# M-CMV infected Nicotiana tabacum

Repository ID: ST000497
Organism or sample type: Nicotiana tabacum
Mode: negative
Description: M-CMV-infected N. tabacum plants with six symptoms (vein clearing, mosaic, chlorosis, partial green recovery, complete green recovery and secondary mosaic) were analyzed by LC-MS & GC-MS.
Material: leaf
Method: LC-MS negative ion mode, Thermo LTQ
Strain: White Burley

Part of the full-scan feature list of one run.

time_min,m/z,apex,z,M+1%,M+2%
3.45,449.2,1.6e4,1,24,12
3.46,837.2,5.3e3,1,38,13
3.46,411.1,5.1e3,1,29,-
3.46,455.0,4.8e3,1,21,-
3.49,419.3,4.7e3,1,38,-
3.50,519.1,7.2e3,1,26,14
3.53,625.2,6.5e3,1,29,10
3.54,299.2,4.4e4,1,17,4
3.60,299.2,8.4e3,1,17,-
3.61,835.4,7.1e3,1,45,15
3.65,431.4,6.0e3,1,28,-
3.66,314.3,4.7e3,1,34,18
3.66,821.3,3.0e4,1,42,13
3.69,220.9,4.6e3,-,-,-
3.71,481.2,1.1e4,1,28,9
3.72,463.2,4.9e3,1,27,16
3.76,341.2,4.9e3,1,19,-
3.78,517.0,9.3e3,1,25,9
3.79,517.4,4.8e3,1,49,18
3.81,325.3,7.4e4,1,20,4
3.81,162.2,8.0e3,-,-,-
3.82,835.4,5.3e4,1,47,15
3.86,369.1,7.7e3,1,24,-
3.86,325.2,6.4e3,-,-,-
3.93,723.4,8.1e3,1,5,-
3.94,481.2,1.2e4,1,30,8
3.95,413.2,5.0e3,1,22,-
3.96,357.2,5.7e3,1,21,15
3.99,819.2,6.2e3,1,53,16
4.03,371.2,6.9e3,1,29,14
4.06,242.2,3.6e4,1,16,-
4.14,987.1,5.3e3,-,-,-
4.15,158.2,1.4e6,1,8,1
4.15,204.1,7.9e3,1,24,-
4.15,805.5,7.0e3,1,69,17
4.16,156.4,4.4e4,-,-,-
4.16,849.4,1.8e4,-,-,-
4.16,410.9,6.4e3,1,36,-
4.17,327.3,1.5e6,1,18,3
4.17,654.9,8.1e4,1,42,10
4.17,677.4,2.3e4,-,-,-
4.17,363.0,1.5e4,1,28,-
4.17,349.2,1.2e4,1,21,-
4.17,155.3,8.1e3,-,-,-
4.17,365.1,8.0e3,1,14,4
4.22,321.2,4.7e3,-,-,-
4.28,835.4,6.7e3,1,50,14
4.29,329.3,9.7e3,1,23,-
4.30,451.3,6.9e3,1,33,10
4.34,83.1,6.6e3,-,-,-
4.39,681.4,1.5e4,1,35,8
4.39,658.2,8.3e3,-,-,-
4.39,413.0,7.7e3,1,31,8
4.40,329.3,9.0e5,1,17,3
4.40,659.0,5.2e4,1,39,6
4.40,351.3,1.0e4,1,21,-
4.40,365.1,1.0e4,1,20,-
4.42,803.4,3.7e4,1,44,15
4.45,353.2,1.0e4,1,24,-
4.46,329.3,1.2e5,1,20,-
4.48,307.3,8.9e3,1,21,-
4.50,456.4,6.1e3,1,33,10
4.53,311.2,4.4e4,1,21,3
4.56,329.2,2.1e4,1,20,-
4.56,325.3,6.9e3,1,22,-
4.60,341.3,5.2e4,1,21,4
4.60,307.2,5.6e3,1,29,-
4.66,309.2,3.1e4,1,16,-
4.70,157.1,1.4e4,-,-,-
4.73,715.1,5.4e3,1,34,10
4.75,293.1,2.1e5,1,18,3
4.75,377.1,1.3e4,1,24,6
4.75,329.3,5.0e3,1,22,-
4.77,343.3,3.3e4,1,23,-
4.78,327.3,5.5e3,-,-,-
4.81,145.0,1.7e4,-,-,-
4.83,343.3,1.7e4,-,-,-
4.84,311.2,1.7e4,1,20,-
4.84,447.3,5.4e3,1,28,-
4.88,311.2,2.4e4,1,19,-
4.88,483.0,6.3e3,1,29,-
4.89,197.1,2.0e4,-,-,-
4.90,423.3,5.5e3,-,-,-
4.90,325.3,4.7e3,-,-,-
4.92,309.2,4.2e4,1,20,-
4.93,307.2,4.6e3,1,25,-
4.94,435.3,7.3e3,1,24,-
4.95,291.2,5.5e3,-,-,-
4.95,878.2,5.1e3,-,-,-
4.96,265.2,5.7e3,1,18,-
4.98,190.3,4.3e5,1,11,1
4.98,189.4,9.8e4,-,-,-
4.99,291.2,2.6e4,1,16,-
4.99,226.2,1.0e4,-,-,-
5.01,171.2,7.3e3,-,-,-
5.02,309.3,3.1e4,1,20,-
5.02,505.4,7.1e3,1,30,-
5.02,250.3,5.9e3,-,-,-
5.04,491.5,4.1e4,1,31,7
5.04,311.4,3.9e4,1,20,17
